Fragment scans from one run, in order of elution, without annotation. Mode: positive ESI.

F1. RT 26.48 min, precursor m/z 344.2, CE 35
327.2 : 100; 328.2 : 8

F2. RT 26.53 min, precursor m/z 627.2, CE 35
303.2 : 23; 304.2 : 2; 465.0 : 100; 466.0 : 10

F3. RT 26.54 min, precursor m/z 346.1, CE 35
122.0 : 46; 123.0 : 6; 140.0 : 100; 141.0 : 8; 164.1 : 10; 169.1 : 1; 182.0 : 26; 183.2 : 2; 189.1 : 2; 206.2 : 2; 224.1 : 2; 260.1 : 14; 261.2 : 2; 266.2 : 6; 267.3 : 1; 284.3 : 2; 302.2 : 6; 305.9 : 1; 310.1 : 18; 311.1 : 5; 328.1 : 47; 329.2 : 7

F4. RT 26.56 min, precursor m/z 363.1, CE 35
127.0 : 2; 231.0 : 6; 248.9 : 8; 309.7 : 2; 327.9 : 6; 346.1 : 100; 347.1 : 13

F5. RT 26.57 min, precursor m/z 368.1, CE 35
227.1 : 4; 271.0 : 8; 282.2 : 12; 283.2 : 1; 306.2 : 7; 324.1 : 100; 325.2 : 13

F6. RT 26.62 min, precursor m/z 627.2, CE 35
303.1 : 22; 304.1 : 2; 447.2 : 1; 465.0 : 100; 466.1 : 9

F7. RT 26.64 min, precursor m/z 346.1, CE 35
122.1 : 45; 123.1 : 3; 140.0 : 100; 141.0 : 8; 164.1 : 12; 182.0 : 25; 183.0 : 2; 189.1 : 1; 205.9 : 1; 224.1 : 2; 242.1 : 1; 260.2 : 15; 261.2 : 1; 266.1 : 6; 267.3 : 2; 284.1 : 1; 302.1 : 9; 310.1 : 17; 311.1 : 4; 324.8 : 1; 328.1 : 41; 329.2 : 6

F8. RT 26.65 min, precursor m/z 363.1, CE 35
127.0 : 2; 206.1 : 1; 230.8 : 7; 248.8 : 11; 309.7 : 2; 328.0 : 5; 346.2 : 100; 347.2 : 13

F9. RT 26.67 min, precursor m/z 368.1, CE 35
227.0 : 4; 271.1 : 7; 282.1 : 12; 283.2 : 1; 306.1 : 6; 324.1 : 100; 325.1 : 15; 357.8 : 1

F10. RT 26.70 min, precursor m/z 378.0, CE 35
308.0 : 4; 309.2 : 21; 310.0 : 100; 310.9 : 12

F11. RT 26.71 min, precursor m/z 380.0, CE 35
211.3 : 1; 310.0 : 18; 311.0 : 41; 312.0 : 100; 313.0 : 13

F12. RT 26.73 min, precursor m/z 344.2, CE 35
327.2 : 100; 328.1 : 10

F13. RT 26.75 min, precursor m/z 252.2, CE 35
115.0 : 1; 115.8 : 1; 117.0 : 1; 173.1 : 3; 174.2 : 3; 175.1 : 6; 176.2 : 2; 177.1 : 1; 195.2 : 3; 197.2 : 1; 207.0 : 100; 208.1 : 10; 210.0 : 2; 211.0 : 4; 212.0 : 2; 229.1 : 1; 233.1 : 3; 234.1 : 1; 235.1 : 4

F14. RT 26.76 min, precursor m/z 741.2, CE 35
271.1 : 96; 272.1 : 5; 417.0 : 100; 418.0 : 10; 578.9 : 59; 580.0 : 6

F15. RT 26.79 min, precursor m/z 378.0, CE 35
308.0 : 5; 309.0 : 15; 309.9 : 100; 310.9 : 10

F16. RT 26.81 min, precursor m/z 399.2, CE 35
131.1 : 20; 132.2 : 1; 147.9 : 3; 161.2 : 4; 163.1 : 69; 164.2 : 1; 175.1 : 1; 201.1 : 9; 205.2 : 4; 219.2 : 8; 237.1 : 100; 238.0 : 2; 353.2 : 2

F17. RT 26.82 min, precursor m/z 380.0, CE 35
310.0 : 20; 311.0 : 45; 312.0 : 100; 313.1 : 11

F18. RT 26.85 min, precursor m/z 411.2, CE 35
153.0 : 2; 170.1 : 1; 213.1 : 8; 231.1 : 36; 245.0 : 2; 249.2 : 100; 264.1 : 1; 336.0 : 5; 342.1 : 4; 344.0 : 4; 369.0 : 2; 390.2 : 3; 392.2 : 2; 393.0 : 2

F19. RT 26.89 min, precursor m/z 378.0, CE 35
308.0 : 6; 309.2 : 24; 310.0 : 100; 311.1 : 12

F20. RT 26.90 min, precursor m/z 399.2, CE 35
131.1 : 18; 148.2 : 2; 161.2 : 4; 163.1 : 62; 164.1 : 2; 175.1 : 2; 201.1 : 9; 205.2 : 3; 219.1 : 10; 235.1 : 1; 237.0 : 100; 238.1 : 3; 353.0 : 2; 380.1 : 1

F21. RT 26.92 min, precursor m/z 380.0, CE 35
310.0 : 19; 311.0 : 43; 311.9 : 100; 312.9 : 12

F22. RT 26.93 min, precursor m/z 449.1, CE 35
287.1 : 100; 288.1 : 16

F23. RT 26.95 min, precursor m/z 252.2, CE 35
115.0 : 2; 117.1 : 1; 147.1 : 3; 151.3 : 1; 173.0 : 2; 174.1 : 5; 175.1 : 7; 177.2 : 1; 195.1 : 4; 205.0 : 6; 207.1 : 100; 208.1 : 7; 210.3 : 1; 211.1 : 6; 217.2 : 2; 231.1 : 3; 233.1 : 3; 234.2 : 2; 235.2 : 2; 235.9 : 1

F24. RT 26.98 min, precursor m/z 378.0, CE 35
308.1 : 6; 309.2 : 23; 310.0 : 100; 311.0 : 12

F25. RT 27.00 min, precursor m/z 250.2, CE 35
101.0 : 6; 115.0 : 28; 116.1 : 2; 117.0 : 10; 133.0 : 2; 173.0 : 100; 174.0 : 9; 174.9 : 8; 231.0 : 6

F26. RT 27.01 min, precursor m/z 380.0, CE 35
310.0 : 31; 310.9 : 39; 311.9 : 100; 313.0 : 12

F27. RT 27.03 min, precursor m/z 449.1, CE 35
287.2 : 100; 288.1 : 17

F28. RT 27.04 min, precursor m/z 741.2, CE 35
271.1 : 96; 272.1 : 8; 417.0 : 99; 418.0 : 8; 578.9 : 100; 580.0 : 10

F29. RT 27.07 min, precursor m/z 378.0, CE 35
308.0 : 4; 309.2 : 25; 310.0 : 100; 311.0 : 14

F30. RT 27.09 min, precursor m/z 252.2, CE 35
115.1 : 2; 117.0 : 2; 172.9 : 3; 174.1 : 4; 175.0 : 7; 195.2 : 3; 197.0 : 3; 207.1 : 100; 208.1 : 8; 210.2 : 2; 211.0 : 7; 212.0 : 2; 230.8 : 3; 231.7 : 1; 233.0 : 3; 234.1 : 2; 235.1 : 2; 236.0 : 2; 244.3 : 6

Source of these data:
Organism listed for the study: Lotus japonicus
Instrument: LTQ-FT (Thermo Fisher Scientific)
This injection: tissue: flower; ecotype: B-129; organism: Lotus japonicus
Title: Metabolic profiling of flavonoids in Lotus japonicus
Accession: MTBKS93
